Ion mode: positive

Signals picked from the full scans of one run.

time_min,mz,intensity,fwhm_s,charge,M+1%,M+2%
3.60,725.847,6.5e3,2,-,-,-
3.60,489.556,5.8e3,2,3,86,-
3.60,695.881,5.3e4,2,2,69,-
3.60,476.908,2.8e4,2,3,76,-
3.60,706.870,2.4e4,2,2,81,-
3.60,665.419,2.3e4,2,2,63,-
3.60,714.855,2.1e4,2,2,65,-
3.60,613.341,1.6e4,2,2,68,-
3.60,667.893,9.6e3,2,2,71,-
3.60,451.276,9.2e3,2,3,53,-
3.60,449.627,8.0e3,2,3,75,-
3.61,81.520,1.1e4,93,-,-,-
3.62,687.432,2.3e4,2,2,55,-
3.62,149.058,1.5e4,2,-,-,-
3.62,465.948,1.0e4,2,3,67,-
3.62,689.910,9.7e3,2,2,63,-
3.62,118.064,8.9e3,77,-,-,-
3.62,464.634,8.4e3,2,-,-,-
3.62,458.627,8.3e3,2,3,61,-
3.63,646.572,1.5e4,2,2,44,-
3.63,646.325,1.0e4,2,2,110,-
3.64,709.942,1.3e4,2,2,50,-
3.64,709.444,2.1e4,2,2,71,-
3.64,478.975,1.6e4,2,3,65,-
3.64,480.625,1.4e4,2,3,57,-
3.64,255.945,1.1e4,25,-,-,-
3.64,711.922,9.2e3,2,2,64,-
3.64,473.301,8.3e3,2,3,71,-
3.65,198.185,3.6e4,205,-,-,-
3.66,495.303,1.9e4,2,3,59,-
3.66,733.936,9.2e3,2,2,71,-
3.66,493.649,2.1e4,2,3,73,-
3.66,731.458,1.8e4,2,2,75,-
3.66,255.942,1.1e4,8,-,-,-
3.66,487.976,9.8e3,2,-,-,-
3.66,239.966,7.2e3,30,-,-,-
3.66,496.955,5.8e3,1,3,67,-
3.68,508.323,2.6e4,2,3,76,-
3.68,509.975,1.9e4,2,3,74,-
3.68,753.471,1.6e4,2,2,78,-
3.68,737.402,1.3e4,2,-,-,-
3.68,737.236,1.2e4,2,3,99,-
3.68,884.679,1.2e4,2,-,-,-
3.68,884.883,1.1e4,2,-,-,-
3.68,502.652,1.1e4,2,-,-,-
3.68,884.480,9.9e3,3,-,-,-
3.68,885.076,7.7e3,3,-,-,-
3.68,737.736,7.7e3,2,-,-,-
3.68,756.448,5.9e3,2,2,52,-
3.70,523.003,2.8e4,2,3,84,-
3.70,524.653,2.2e4,2,3,75,-
3.70,775.482,1.6e4,2,2,83,-
3.70,517.327,9.2e3,2,3,89,-
3.70,777.956,7.8e3,2,-,-,-
3.70,526.302,7.6e3,1,-,-,-
3.72,537.674,3.2e4,2,3,81,-
3.72,539.327,2.5e4,2,3,69,-
3.72,797.496,1.6e4,2,2,77,-
3.72,532.001,1.1e4,2,3,86,-
3.72,540.980,7.5e3,1,-,-,-
3.73,552.353,3.6e4,2,3,80,-
3.73,554.003,2.8e4,2,3,77,-
3.73,546.677,1.0e4,2,3,73,-
3.73,821.986,6.3e3,3,2,100,-
3.74,819.510,1.4e4,2,2,79,-
3.74,197.172,1.1e4,99,-,-,-
3.74,231.907,6.1e3,6,-,-,-
3.74,820.524,5.8e3,2,-,-,-
3.74,337.225,5.7e3,2,-,-,-
3.75,130.966,2.0e4,125,-,-,-
3.75,841.519,1.4e4,2,2,76,-
3.75,561.352,9.2e3,2,3,85,-
3.75,567.029,3.7e4,2,3,90,-
3.75,568.679,2.7e4,2,3,78,-
3.75,570.331,8.9e3,1,-,-,-
3.75,844.504,7.0e3,1,-,-,-
3.77,581.702,4.0e4,2,3,90,-
3.77,583.352,2.8e4,2,3,89,-
3.77,863.535,1.2e4,2,2,93,-
3.77,576.031,9.0e3,2,3,89,-
3.77,866.007,6.3e3,2,2,91,-
3.78,761.915,2.2e4,2,-,-,-
3.78,914.097,2.1e4,3,-,-,-
3.78,761.752,1.8e4,3,3,114,-
3.78,914.294,1.7e4,2,-,-,-
3.78,913.892,1.5e4,3,-,-,-
3.78,914.492,1.3e4,3,-,-,-
3.78,762.243,1.3e4,3,-,-,-
3.78,761.582,8.9e3,3,1,63,-
3.78,914.694,8.1e3,2,-,-,-
3.78,913.691,6.7e3,2,-,-,-
3.78,888.026,6.6e3,2,2,81,-
3.78,596.379,4.1e4,2,3,89,-
3.78,598.032,2.6e4,2,3,90,-
3.78,885.542,1.1e4,2,2,84,-
3.78,590.703,8.8e3,2,-,-,-
3.78,762.410,8.0e3,2,-,-,-
3.79,385.147,2.9e4,2,-,-,-
3.79,605.380,7.0e3,2,3,111,-
3.80,611.056,3.8e4,2,3,88,-
3.80,612.706,2.4e4,2,3,90,-
3.80,907.563,1.0e4,2,2,95,-
3.80,464.286,5.9e3,2,-,-,-
3.81,625.732,3.7e4,2,3,96,-
3.81,627.381,2.3e4,2,3,91,-
3.81,929.577,1.0e4,2,1,54,-
3.81,620.053,6.5e3,1,3,108,-
3.81,474.055,5.8e3,2,-,-,-
3.82,475.043,9.3e3,2,2,46,-
3.82,932.051,5.7e3,1,-,-,-
3.82,951.580,8.7e3,2,2,100,-
3.82,629.045,7.9e3,2,-,-,-
3.83,640.405,3.3e4,2,3,91,-
3.83,642.053,2.1e4,2,3,92,-
3.83,486.051,1.3e4,2,-,-,-
3.83,486.302,1.2e4,2,-,-,-
3.83,485.066,1.0e4,2,-,-,-
3.83,484.815,9.2e3,2,-,-,-
3.83,635.072,7.4e3,2,-,-,-
3.83,481.792,7.3e3,2,-,-,-
3.83,480.554,6.5e3,2,-,-,-
3.83,239.969,6.3e3,4,-,-,-
3.83,487.541,6.2e3,2,-,-,-
3.83,844.250,5.8e3,2,-,-,-
3.84,655.080,3.1e4,2,3,96,-
3.84,497.055,1.6e4,2,2,47,-
3.84,496.071,1.4e4,2,-,-,-
3.84,495.818,1.2e4,2,2,53,-
3.84,491.813,7.0e3,2,-,-,-
3.84,656.733,1.9e4,2,3,98,-
3.84,497.310,1.4e4,2,-,-,-
3.84,973.602,9.2e3,2,2,103,-
3.84,498.298,8.0e3,1,-,-,-
3.84,491.560,7.5e3,2,-,-,-
3.84,498.549,7.4e3,2,-,-,-
3.84,649.404,5.7e3,2,3,109,-
3.85,658.731,6.2e3,2,-,-,-
3.85,669.756,2.9e4,2,3,98,-
3.85,671.406,1.8e4,2,3,98,-
3.85,508.313,1.8e4,2,-,-,-
3.85,508.064,1.7e4,2,-,-,-
3.85,507.078,1.6e4,2,-,-,-
3.85,506.828,1.4e4,2,2,67,-
3.85,995.614,9.3e3,2,2,94,-
3.85,502.820,7.9e3,2,-,-,-
3.85,504.059,7.1e3,2,-,-,-
3.86,509.303,8.6e3,2,-,-,-
3.86,361.201,8.3e3,2,-,-,-
3.86,950.637,8.0e3,3,-,-,-
3.86,519.321,2.0e4,2,-,-,-
3.86,686.080,1.6e4,2,3,101,-
3.86,513.826,1.1e4,2,-,-,-
3.86,520.312,1.0e4,2,-,-,-
3.86,950.715,8.8e3,3,-,-,-
3.87,684.431,2.8e4,2,3,92,-
3.87,519.071,2.2e4,2,2,51,-
3.87,518.086,2.0e4,2,-,-,-
3.87,517.833,2.0e4,2,2,58,-
3.87,513.575,9.0e3,2,2,57,-
3.87,514.813,7.8e3,2,-,-,-
3.87,515.064,7.5e3,2,-,-,-
3.87,688.075,6.0e3,2,-,-,-
3.88,699.438,2.5e4,2,-,-,-
3.88,530.326,2.5e4,2,-,-,-
3.88,529.090,2.4e4,2,-,-,-
3.88,530.080,2.4e4,2,2,59,-
3.88,528.839,2.2e4,2,-,-,-
3.88,700.758,1.5e4,2,3,101,-
3.88,699.774,1.4e4,2,-,-,-
3.88,524.834,9.4e3,2,-,-,-
3.88,525.819,8.4e3,2,2,58,-
3.88,526.070,7.4e3,2,-,-,-
3.88,700.110,6.6e3,1,-,-,-
3.88,529.591,6.0e3,2,-,-,-
3.88,702.747,5.8e3,2,-,-,-
3.88,524.582,9.2e3,2,-,-,-
3.89,540.096,3.4e4,2,-,-,-
3.89,541.086,2.9e4,2,2,61,-
3.89,539.849,2.8e4,2,2,68,-
3.89,713.782,2.2e4,2,3,106,-
3.89,537.079,9.6e3,1,-,-,-
3.89,540.598,6.9e3,2,-,-,-
3.89,541.334,3.2e4,2,-,-,-
3.89,715.432,1.5e4,2,3,103,-
3.89,542.573,1.4e4,3,-,-,-
3.89,542.326,1.3e4,2,2,64,-
3.89,535.588,9.6e3,2,-,-,-
3.89,272.936,7.5e3,5,-,-,-
3.90,552.340,3.5e4,2,-,-,-
3.90,728.454,2.0e4,2,3,125,-
3.90,730.107,1.5e4,2,3,107,-
3.90,546.592,9.6e3,2,2,74,-
3.90,552.843,8.7e3,2,-,-,-
3.90,552.089,3.5e4,2,2,64,-
3.90,550.854,3.0e4,2,2,69,-
3.90,553.331,1.5e4,2,2,55,-
3.90,546.848,1.1e4,2,-,-,-
3.90,723.114,8.5e3,3,3,69,-
3.90,548.086,8.3e3,2,-,-,-
3.90,547.827,8.1e3,1,2,76,-
